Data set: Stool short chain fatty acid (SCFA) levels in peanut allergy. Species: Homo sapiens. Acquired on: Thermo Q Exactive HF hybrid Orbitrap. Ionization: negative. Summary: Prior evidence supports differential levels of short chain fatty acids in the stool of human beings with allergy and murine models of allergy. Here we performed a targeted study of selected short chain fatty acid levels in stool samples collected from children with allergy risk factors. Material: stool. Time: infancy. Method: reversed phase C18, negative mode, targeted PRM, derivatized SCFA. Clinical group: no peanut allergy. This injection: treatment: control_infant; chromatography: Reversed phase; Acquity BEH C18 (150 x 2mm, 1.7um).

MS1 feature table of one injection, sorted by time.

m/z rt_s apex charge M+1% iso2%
242.887 250 8.9e3 - - -
388.892 251 1.1e4 - - -
281.861 251 9.2e3 - - -
464.879 251 7.7e3 - - -
225.168 251 6.5e3 - - -
321.943 251 1.7e4 - - -
287.850 251 1.1e4 - - -
250.045 251 7.6e3 - - -
228.963 251 7.3e3 - - -
327.860 251 7.3e3 - - -
296.864 251 7.0e3 - - -
286.913 251 1.4e4 - - -
377.858 251 9.4e3 - - -
287.913 251 7.4e3 - - -
229.874 251 2.2e4 - - -
259.910 251 1.0e4 - - -
222.916 251 9.7e3 - - -
266.910 251 8.8e3 - - -
332.932 251 8.7e3 - - -
188.907 252 1.7e4 - - -
166.014 252 1.1e4 - - -
307.861 252 8.1e3 - - -
437.849 252 8.1e3 - - -
255.919 252 6.9e3 - - -
403.878 252 1.7e4 - - -
283.930 252 1.3e4 - - -
156.915 252 8.5e3 - - -
180.930 252 7.3e3 - - -
236.955 252 7.2e3 - - -
399.920 252 1.9e4 - - -
207.984 252 1.6e4 - - -
245.853 252 1.4e4 - - -
369.906 252 1.3e4 - - -
237.908 252 1.0e4 - - -
405.877 252 8.5e3 - - -
441.787 252 8.2e3 - - -
359.839 252 6.7e3 - - -
320.871 253 1.0e4 - - -
254.927 253 9.4e3 - - -
359.872 253 2.0e4 - - -
